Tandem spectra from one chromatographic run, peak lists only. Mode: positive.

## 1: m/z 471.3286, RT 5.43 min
258.9993,91 / 286.9873,89 / 309.0766,108 / 318.9815,161 / 367.0073,82
377.0179,247 / 378.0061,91 / 391.0450,999 / 392.0121,255 / 392.9914,294
399.0131,85 / 411.0010,97 / 420.9833,209 / 425.0723,152 / 434.9829,429
436.0539,122 / 453.0266,398 / 453.9100,92

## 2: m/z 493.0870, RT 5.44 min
177.0530,101 / 243.9595,81 / 363.9648,72 / 379.0536,232 / 417.0579,90
429.9369,170 / 432.0372,100 / 432.9396,107 / 434.7729,79 / 457.0559,203
458.0852,94 / 461.0181,415 / 474.1189,164 / 474.9915,999 / 476.0712,399
476.9474,162 / 477.3633,92 / 483.9282,81

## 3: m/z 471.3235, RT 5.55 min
258.9706,112 / 286.9504,116 / 309.0236,124 / 319.0073,233 / 377.0206,364
391.0270,999 / 392.0123,226 / 393.0004,341 / 411.0044,155 / 420.9686,216
422.0384,96 / 425.0292,160 / 435.0076,438 / 436.0239,147 / 452.0670,98
453.0092,483 / 454.0439,292 / 455.1174,189

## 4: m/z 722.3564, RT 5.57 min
380.3059,21 / 396.3856,31 / 398.3922,31 / 414.3091,304 / 415.2854,96
421.0421,125 / 576.2897,999 / 577.2691,393 / 578.3074,54 / 702.9442,24
704.4005,38 / 720.4036,41

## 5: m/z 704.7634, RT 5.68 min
364.2447,22 / 378.2850,40 / 396.2556,396 / 397.3242,60 / 558.2673,999
559.2751,246 / 560.2852,95 / 684.9677,21

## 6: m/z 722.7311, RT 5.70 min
378.3159,401 / 379.3221,124 / 380.3056,32 / 396.2798,179 / 397.3480,63
398.2917,46 / 399.3010,32 / 414.2981,246 / 415.3810,40 / 421.0096,33
558.2848,46 / 576.3145,364 / 577.3759,153 / 578.3414,62 / 703.1285,54
704.3757,999 / 705.3513,394 / 706.3452,102

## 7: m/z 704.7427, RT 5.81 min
364.2295,204 / 365.2502,114 / 379.2648,61 / 380.2788,106 / 381.3356,67
396.2772,307 / 397.2670,99 / 398.2655,60 / 526.2076,62 / 542.2667,91
558.3140,999 / 559.3326,386 / 560.3135,252 / 685.3035,68 / 686.1083,110
687.1786,77 / 688.2853,431 / 689.2756,178

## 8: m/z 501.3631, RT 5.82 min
285.0919,82 / 286.0346,28 / 441.2151,999 / 442.1888,286 / 443.1677,51
482.0999,33 / 483.0354,120 / 484.1066,27

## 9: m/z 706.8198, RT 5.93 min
380.3472,41 / 398.3045,368 / 399.2939,75 / 400.3786,21 / 560.3176,999
561.3385,359 / 562.2894,94

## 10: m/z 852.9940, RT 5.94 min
381.3636,25 / 398.3303,163 / 399.3924,65 / 428.2405,24 / 560.3146,24
706.4113,999 / 707.3754,501 / 708.3854,108

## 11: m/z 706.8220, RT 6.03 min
366.3293,27 / 380.3232,48 / 398.3561,332 / 399.2806,93 / 560.3618,999
561.3025,326 / 562.3232,70 / 704.3983,45

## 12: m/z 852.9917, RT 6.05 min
398.3132,221 / 399.3355,67 / 560.3466,38 / 561.3232,20 / 706.4385,999
707.3950,512 / 708.3441,104 / 708.5811,26

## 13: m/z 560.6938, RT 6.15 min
293.2334,104 / 366.1831,150 / 380.3092,266 / 396.1225,70 / 398.2923,999
399.2834,307 / 417.1331,71 / 499.0527,77 / 500.9455,74 / 524.1453,111
526.9048,87 / 528.9950,155 / 537.9822,87 / 541.0160,206 / 541.9676,114
542.1490,72 / 543.0709,500 / 544.0973,121

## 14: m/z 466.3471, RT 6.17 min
206.0516,154 / 207.0575,30 / 321.1547,999 / 322.1553,211 / 349.0835,52
448.2612,27

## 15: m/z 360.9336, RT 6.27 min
212.1903,67 / 230.1858,145 / 294.2714,201 / 295.2033,47 / 296.2364,68
306.2563,260 / 307.2196,207 / 308.2288,110 / 312.2789,295 / 313.2491,68
324.2363,372 / 325.2711,109 / 326.2741,189 / 330.2712,180 / 331.2686,45
342.2698,999 / 343.2635,172 / 344.2778,364

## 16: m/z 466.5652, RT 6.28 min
206.1155,121 / 312.2234,54 / 321.1820,999 / 322.1470,242 / 349.1155,78
397.0723,42 / 406.9887,78 / 409.0452,63 / 424.0282,105 / 425.0401,290
425.9939,73 / 432.2783,74 / 439.0803,84 / 448.1684,66 / 449.0472,477
450.2569,845 / 452.0156,425 / 453.0400,78

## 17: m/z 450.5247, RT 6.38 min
166.0430,25 / 220.0425,26 / 285.1733,131 / 286.2363,29 / 305.1630,999
306.1349,196 / 307.1143,23 / 333.1243,52 / 432.3344,53

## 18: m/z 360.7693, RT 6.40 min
230.1936,113 / 240.2115,51 / 254.2597,308 / 272.2278,650 / 291.2947,53
296.2799,539 / 306.2507,377 / 307.2823,129 / 308.2813,625 / 314.2390,313
317.0230,50 / 324.2515,777 / 325.2625,90 / 326.2857,999 / 341.3047,143
342.2270,768 / 343.2676,145 / 344.2407,794

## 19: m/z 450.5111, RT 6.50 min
285.2120,122 / 286.2167,23 / 305.1477,999 / 306.1578,195 / 307.1639,35
333.1071,51 / 395.2370,24 / 413.3001,28 / 414.2298,31 / 431.1370,22
432.2325,75 / 433.0995,32

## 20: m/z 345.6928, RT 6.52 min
135.1700,26 / 163.0975,30 / 198.1413,27 / 216.1666,69 / 270.1621,75
282.2529,86 / 290.2327,131 / 291.2897,62 / 292.3438,82 / 298.2641,28
308.2733,759 / 309.2906,202 / 310.2615,495 / 311.3055,40 / 326.2612,999
327.2399,222 / 328.2856,555 / 329.2631,62

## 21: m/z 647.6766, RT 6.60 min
500.3495,73 / 506.2217,46 / 557.2646,310 / 558.2738,129 / 575.3482,59
576.3185,54 / 585.2651,247 / 586.2503,55 / 601.3096,199 / 602.2405,74
603.2432,999 / 604.2772,336 / 605.3279,55 / 611.3072,145 / 619.2886,193
620.2229,41 / 629.2748,918 / 630.2696,328

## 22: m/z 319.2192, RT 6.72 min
286.9251,999 / 287.9633,103 / 304.9546,132

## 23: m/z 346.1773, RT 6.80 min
254.1565,118 / 266.3189,32 / 272.2603,209 / 273.1982,56 / 275.1918,70
284.2752,86 / 292.2405,256 / 293.2209,68 / 308.3596,51 / 310.2681,999
311.2970,211 / 326.3121,237 / 327.2028,42 / 328.2766,723 / 329.2768,188

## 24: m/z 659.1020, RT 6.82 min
308.9398,239 / 309.9401,60 / 326.9720,23 / 340.9565,999 / 341.9541,124

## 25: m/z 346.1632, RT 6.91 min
254.2125,90 / 255.2478,32 / 272.2597,216 / 273.1776,30 / 284.2585,81
292.2800,238 / 293.2922,83 / 298.2450,46 / 299.3346,32 / 300.2095,25
308.2772,130 / 309.3201,42 / 310.2796,999 / 311.2926,241 / 326.2871,510
327.2321,84 / 328.2660,926 / 329.2797,138

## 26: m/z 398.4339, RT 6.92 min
126.1126,239 / 157.1107,174 / 171.0681,418 / 175.0843,199 / 177.8969,251
211.0807,231 / 212.0530,174 / 253.0942,575 / 270.0536,245 / 312.2093,203
353.1155,235 / 364.2962,357 / 370.0847,175 / 380.2310,628 / 381.2235,564
382.2704,999 / 383.4559,250 / 392.7425,247

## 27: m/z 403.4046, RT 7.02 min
223.1383,62 / 235.0718,53 / 241.1538,132 / 253.1315,158 / 257.0124,67
259.1225,54 / 272.1771,63 / 309.1496,97 / 327.2028,76 / 337.2172,89
349.2271,306 / 355.2289,185 / 356.2040,65 / 367.1801,720 / 368.2059,140
373.1825,193 / 385.1965,999 / 386.2571,261

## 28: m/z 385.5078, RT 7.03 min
223.1223,77 / 235.0934,80 / 241.1188,163 / 242.0804,67 / 243.0915,50
249.1479,85 / 253.1052,80 / 257.1100,62 / 259.0968,95 / 271.1490,94
276.2230,54 / 291.1734,52 / 309.1734,63 / 331.1403,54 / 349.1821,319
350.2187,103 / 367.1874,999 / 368.2765,418

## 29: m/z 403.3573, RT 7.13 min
223.1941,100 / 241.1351,100 / 314.2374,126 / 327.2720,107 / 339.2389,117
340.2526,116 / 349.2649,227 / 350.2888,96 / 355.2385,217 / 358.2629,232
366.3094,170 / 367.2328,729 / 368.2634,484 / 373.2123,139 / 383.2124,171
384.3011,609 / 385.2682,999 / 386.2786,639

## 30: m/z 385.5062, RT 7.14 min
223.1364,64 / 235.0701,58 / 239.1376,60 / 241.1254,143 / 243.1040,51
253.0960,64 / 257.1624,66 / 259.1200,110 / 271.1238,61 / 275.1248,57
325.1714,59 / 338.2498,337 / 349.2229,266 / 350.2765,217 / 356.3146,84
366.2068,339 / 367.2208,999 / 368.2624,882

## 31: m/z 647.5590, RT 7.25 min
557.3011,241 / 558.2998,48 / 575.2871,82 / 576.3096,48 / 585.2365,158
586.2875,75 / 601.4083,107 / 603.2714,999 / 604.2521,338 / 605.2670,58
611.2280,107 / 612.2869,60 / 619.1996,84 / 627.2629,92 / 628.3055,135
629.2625,653 / 630.2838,216 / 631.2635,142

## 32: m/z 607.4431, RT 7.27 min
322.1517,26 / 340.9842,27 / 393.0789,34 / 449.1129,45 / 532.9382,21
557.0632,25 / 563.0382,42 / 572.2053,41 / 573.9319,59 / 574.9609,25
576.9868,30 / 588.2616,122 / 589.2555,999 / 590.2490,323 / 591.0688,23
591.3248,23

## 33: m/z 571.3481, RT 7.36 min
511.0172,39 / 512.0370,27 / 525.0122,28 / 527.0506,58 / 528.1227,29
535.0103,890 / 536.0006,358 / 537.0153,82 / 539.0180,416 / 539.9830,155
540.9972,49 / 552.9905,999 / 553.9539,376 / 554.9850,83

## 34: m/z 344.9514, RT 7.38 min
291.2512,34 / 308.2592,353 / 309.2492,81 / 310.2947,70 / 326.2911,999
327.2857,214 / 328.2943,78

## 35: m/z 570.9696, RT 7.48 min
353.1635,46 / 355.1290,49 / 439.1523,34 / 493.3070,30 / 509.2891,999
510.2525,308 / 511.3255,54 / 534.9696,232 / 535.9805,92 / 538.9648,92
539.8411,24 / 540.0577,34 / 540.9370,100 / 551.2817,37 / 552.2032,27
552.9831,250 / 553.9760,110 / 555.0462,24

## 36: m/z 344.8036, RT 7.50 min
252.2947,20 / 254.1796,23 / 272.2241,60 / 282.2764,32 / 291.3105,21
292.2598,91 / 308.2680,379 / 309.2570,126 / 310.2906,233 / 325.2546,79
326.2779,999 / 327.2574,198 / 328.2667,187

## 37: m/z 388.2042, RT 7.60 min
258.1570,27 / 298.1704,33 / 308.3532,40 / 310.2596,86 / 311.2059,26
324.2523,93 / 326.2151,25 / 328.2023,30 / 345.1229,176 / 346.0361,23
350.3062,201 / 351.2988,72 / 352.3138,296 / 353.2400,30 / 368.2852,999
369.3090,253 / 370.2847,764 / 371.2515,56

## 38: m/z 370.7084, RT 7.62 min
293.2620,21 / 300.3228,26 / 310.2654,40 / 334.3487,29 / 336.3540,37
351.3008,114 / 352.2695,999 / 353.2829,290 / 354.2834,57

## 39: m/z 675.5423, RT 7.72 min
528.3133,66 / 529.3378,39 / 534.2731,57 / 585.3481,258 / 586.3612,94
603.3574,106 / 613.2462,158 / 629.3445,154 / 630.3474,67 / 631.2759,999
632.2816,405 / 633.2744,84 / 639.3334,73 / 647.3528,188 / 648.2770,58
657.3220,712 / 658.3027,298 / 659.3145,42

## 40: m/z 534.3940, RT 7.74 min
163.0817,30 / 173.9010,21 / 206.0388,999 / 207.0106,168 / 208.0515,33
247.9913,24 / 314.9906,26 / 352.3445,23 / 421.0235,21 / 458.3300,27
460.2557,87 / 461.3088,240 / 462.2641,91 / 515.0836,26 / 516.3658,33
517.0216,26 / 518.1089,38

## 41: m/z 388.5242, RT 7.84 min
326.2854,82 / 334.3539,20 / 352.3149,999 / 353.2894,252 / 354.3212,32
370.3279,850 / 371.3176,156

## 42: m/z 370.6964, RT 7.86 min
275.1548,20 / 310.2957,45 / 334.2933,75 / 335.2901,30 / 351.2958,155
352.2834,999 / 353.2877,212

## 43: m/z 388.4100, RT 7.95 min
314.2345,81 / 315.2527,52 / 326.3280,82 / 327.3666,21 / 334.2330,32
335.2397,23 / 340.3349,62 / 352.2939,999 / 353.2820,256 / 368.3164,108
369.3176,94 / 370.2572,860 / 370.8653,38 / 371.3201,153

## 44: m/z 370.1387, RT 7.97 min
308.2510,65 / 310.2921,45 / 334.2773,36 / 340.3023,104 / 350.2985,999
351.2858,241 / 352.2610,467 / 353.3071,94

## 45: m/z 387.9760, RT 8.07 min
272.1377,41 / 275.3003,26 / 282.2773,26 / 284.2275,72 / 296.2912,21
314.2906,54 / 326.3348,31 / 334.3345,55 / 335.3883,21 / 342.3041,96
343.2552,26 / 350.3434,53 / 352.2912,999 / 353.3125,226 / 368.3030,340
369.3291,82 / 370.2845,795 / 371.2851,104

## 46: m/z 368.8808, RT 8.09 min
291.1704,29 / 308.2624,73 / 309.3221,23 / 310.2637,28 / 334.2965,28
349.2706,89 / 350.2613,999 / 351.2612,230 / 352.2710,190

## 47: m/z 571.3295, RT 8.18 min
510.9995,294 / 512.0179,89 / 513.0449,26 / 539.0071,161 / 539.9733,94
540.9445,81 / 555.9624,999 / 556.9521,340 / 558.0089,87

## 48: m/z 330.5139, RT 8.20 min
294.2794,220 / 295.2653,69 / 312.3068,999 / 313.2748,213

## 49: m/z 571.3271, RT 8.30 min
511.0180,240 / 512.0398,81 / 520.9948,90 / 522.0203,151 / 523.0588,110
525.0233,290 / 526.0416,101 / 537.9473,44 / 538.9962,257 / 539.9647,82
540.9537,106 / 541.9683,41 / 552.9824,999 / 553.9728,295 / 554.9664,333
555.9615,853 / 556.9679,240 / 557.9367,71

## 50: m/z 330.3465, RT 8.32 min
275.2791,39 / 294.3156,31 / 310.2696,999 / 311.2564,270 / 312.2681,148
313.2929,29

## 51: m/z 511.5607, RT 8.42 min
214.0864,359 / 215.1289,48 / 232.1088,71 / 286.9799,90 / 318.9738,327
346.3256,59 / 365.0920,25 / 400.2668,33 / 401.1396,26 / 438.3491,48
474.2670,110 / 475.3918,40 / 476.3544,307 / 477.3279,60 / 492.3347,169
493.3181,182 / 494.2960,999 / 495.2751,264

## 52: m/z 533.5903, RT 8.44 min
206.0634,125 / 336.2859,122 / 354.3104,999 / 355.3484,120 / 372.2843,158
372.6786,61 / 386.2812,129 / 387.2190,460 / 388.2376,110 / 405.2271,669
406.2232,139 / 488.2747,814 / 489.3209,332 / 490.2680,125 / 514.2482,92
516.2504,772 / 516.9603,85 / 517.2704,238

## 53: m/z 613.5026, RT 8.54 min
354.2181,118 / 362.1268,56 / 381.2564,81 / 390.1229,118 / 399.2923,58
400.2506,58 / 407.1573,204 / 466.3080,168 / 467.2650,599 / 468.2852,188
485.2678,808 / 486.2428,229 / 568.2728,999 / 569.3359,322 / 570.2704,65
596.1870,835 / 597.2004,337 / 598.3119,67

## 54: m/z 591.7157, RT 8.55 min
214.0855,263 / 215.1204,121 / 232.0884,634 / 233.1704,537 / 234.1465,168
332.2539,241 / 333.2760,68 / 342.1772,68 / 360.1993,485 / 361.1422,162
445.2143,200 / 453.2071,69 / 556.2377,86 / 557.2704,72 / 572.2610,129
573.2638,203 / 574.2408,999 / 575.2603,368

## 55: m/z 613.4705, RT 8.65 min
354.2396,120 / 366.2047,105 / 368.2830,874 / 369.3195,143 / 407.1657,265
466.2818,214 / 467.2684,449 / 468.2289,88 / 485.2462,615 / 486.2016,204
552.3282,84 / 568.2625,795 / 569.2547,318 / 570.2640,99 / 594.3674,138
595.1775,125 / 596.2376,999 / 597.2458,268

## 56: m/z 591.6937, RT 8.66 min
214.0689,112 / 232.0818,270 / 233.1579,327 / 328.3098,78 / 346.3026,95
360.1855,285 / 445.3434,87 / 538.2477,198 / 554.1749,77 / 555.2997,72
556.2242,455 / 557.2979,150 / 561.9459,100 / 572.2727,412 / 573.2491,383
574.2313,999 / 575.2457,245 / 577.9547,70

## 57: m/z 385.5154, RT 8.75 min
183.0993,57 / 201.1196,98 / 235.1593,84 / 237.1569,61 / 239.0993,70
241.1218,149 / 253.1354,109 / 255.0822,118 / 257.1356,71 / 259.1542,88
271.1387,106 / 273.0926,63 / 291.1960,65 / 339.2720,69 / 349.2376,171
355.2119,102 / 367.2175,999 / 368.2010,191

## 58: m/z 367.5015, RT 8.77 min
221.1183,168 / 223.1085,317 / 227.1258,147 / 235.1052,240 / 241.0988,396
242.1269,155 / 253.0784,294 / 255.1412,215 / 257.1376,212 / 259.1201,151
275.1459,214 / 281.0999,185 / 291.1245,150 / 293.1523,339 / 307.2197,166
309.1730,270 / 349.1997,999 / 350.2057,176

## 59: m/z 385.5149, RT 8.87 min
201.0936,52 / 223.0999,51 / 239.1486,83 / 241.0818,104 / 253.1297,67
255.1480,110 / 259.1339,64 / 271.1570,106 / 273.1365,82 / 309.1783,78
327.1841,46 / 331.2185,63 / 349.2242,169 / 350.1830,47 / 355.2829,86
366.2987,81 / 367.2190,999 / 368.2419,220

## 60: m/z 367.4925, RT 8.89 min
171.1033,114 / 221.0718,118 / 223.1540,151 / 225.1523,152 / 235.1228,141
241.1215,270 / 253.1254,237 / 255.1669,154 / 259.1337,144 / 265.1321,120
279.1060,132 / 293.1479,185 / 295.1781,144 / 307.2294,119 / 309.1767,164
331.1655,124 / 349.2225,999 / 350.2405,205

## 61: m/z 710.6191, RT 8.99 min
520.2421,45 / 522.2064,96 / 523.2413,30 / 538.1788,54 / 540.2275,47
581.2511,182 / 582.2721,34 / 583.2609,26 / 599.2256,40 / 646.2806,999
647.2695,314 / 648.2664,117 / 673.2759,50 / 674.2721,57 / 690.3426,75
691.3406,85 / 692.3076,90 / 693.3421,25

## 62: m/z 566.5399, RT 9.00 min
214.0468,43 / 318.2462,111 / 476.3618,54 / 478.2922,69 / 484.3060,39
498.3365,40 / 516.3303,337 / 517.2886,173 / 518.4020,38 / 530.3640,581
531.3928,229 / 532.3619,72 / 534.3438,632 / 535.3208,215 / 536.3204,61
548.3217,999 / 549.3404,421 / 550.2878,150

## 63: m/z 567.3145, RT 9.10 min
214.0923,227 / 215.0662,85 / 232.0983,183 / 265.2429,29 / 318.2068,999
319.2388,183 / 336.2414,65 / 354.2200,34 / 369.0745,22 / 421.2571,99
422.2614,24 / 439.2601,24 / 456.2319,31 / 532.2349,31 / 534.2988,37
549.3076,160 / 550.2535,702 / 551.2531,232

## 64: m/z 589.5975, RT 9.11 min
308.0873,83 / 325.1870,91 / 330.2583,130 / 357.2494,166 / 375.2054,121
421.1872,156 / 442.2911,167 / 443.2599,519 / 444.2997,161 / 461.2720,787
462.2695,248 / 528.2471,54 / 544.2965,999 / 545.2957,401 / 546.2722,54
571.3607,75 / 572.2614,934 / 573.2385,292

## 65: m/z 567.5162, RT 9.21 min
214.0908,199 / 215.0848,71 / 232.0969,187 / 233.0966,52 / 318.1960,999
319.1918,177 / 354.1591,81 / 421.2256,56 / 466.2017,123 / 478.2151,52
530.3500,61 / 532.1882,64 / 534.3112,190 / 535.3751,60 / 548.3242,133
549.3370,267 / 550.2647,739 / 551.3162,188

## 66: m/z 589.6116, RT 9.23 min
308.0902,85 / 325.0772,112 / 330.1715,163 / 358.2413,75 / 421.1931,84
442.2977,109 / 443.2682,395 / 444.3171,131 / 461.2460,518 / 462.3280,218
544.2723,853 / 545.2720,286 / 546.3300,75 / 570.1830,128 / 570.9980,80
571.3035,132 / 572.2593,999 / 573.2399,240

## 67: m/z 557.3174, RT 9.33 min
214.1725,51 / 513.0601,48 / 514.1016,22 / 525.0211,435 / 526.0088,446
526.9718,138 / 539.0189,999 / 540.0344,355 / 541.0541,63

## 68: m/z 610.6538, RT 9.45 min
314.1941,148 / 321.1288,49 / 395.1770,74 / 407.2769,134 / 413.2266,80
425.1372,124 / 435.2245,43 / 463.2347,112 / 464.1572,63 / 481.2020,172
482.2434,60 / 524.2603,126 / 525.3777,53 / 540.1734,90 / 542.2462,172
543.2318,63 / 592.2742,999 / 593.2638,352

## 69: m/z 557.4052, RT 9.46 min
214.0627,25 / 287.0309,31 / 511.0201,26 / 513.0643,104 / 514.1855,21
524.9984,384 / 526.0421,326 / 526.9999,117 / 539.0295,999 / 540.0164,430
541.1337,49

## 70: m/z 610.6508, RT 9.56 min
312.1631,45 / 314.1887,130 / 321.1545,70 / 395.1941,71 / 407.2556,73
413.2008,81 / 425.2101,146 / 463.2670,73 / 464.2451,45 / 481.2473,106
524.2751,99 / 540.2307,84 / 541.1600,56 / 542.2556,146 / 590.2529,52
591.2872,204 / 592.2528,999 / 593.2425,347

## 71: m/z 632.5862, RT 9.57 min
319.1284,38 / 337.1503,26 / 453.1481,26 / 485.3673,34 / 502.1625,40
503.2928,49 / 504.2449,30 / 519.2266,175 / 520.2400,691 / 521.2289,999
522.2486,279 / 523.3201,43 / 551.1597,25 / 589.2258,26 / 613.1755,51
614.3346,103 / 615.3678,480 / 616.2701,35

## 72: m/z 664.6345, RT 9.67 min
533.1938,44 / 549.2715,33 / 551.2367,29 / 620.2994,47 / 646.2933,999
647.2584,404 / 648.2623,115

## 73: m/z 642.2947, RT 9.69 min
196.0982,103 / 197.1159,24 / 198.1079,23 / 214.1142,55 / 411.2016,22
429.2200,42 / 529.2419,121 / 530.1832,23 / 542.2715,274 / 543.2719,91
598.2651,66 / 624.2668,999 / 625.2340,232

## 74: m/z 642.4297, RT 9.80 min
196.0934,48 / 197.0741,31 / 198.0895,27 / 214.0676,70 / 429.2670,72
495.2787,39 / 513.3677,40 / 529.1928,82 / 542.2816,213 / 543.2646,90
584.2728,37 / 596.2623,62 / 598.2411,91 / 599.3044,39 / 623.4573,28
624.2599,999 / 625.1876,169 / 626.2119,31

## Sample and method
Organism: Fungi
MS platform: amaZon X
Study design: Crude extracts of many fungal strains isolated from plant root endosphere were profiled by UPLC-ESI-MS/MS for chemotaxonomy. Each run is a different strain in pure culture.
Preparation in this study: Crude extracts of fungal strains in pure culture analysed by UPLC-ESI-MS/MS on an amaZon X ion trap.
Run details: setting: root endosphere isolate; method: UPLC-ESI-MS/MS, amaZon X; material: crude extract of pure fungal culture
Data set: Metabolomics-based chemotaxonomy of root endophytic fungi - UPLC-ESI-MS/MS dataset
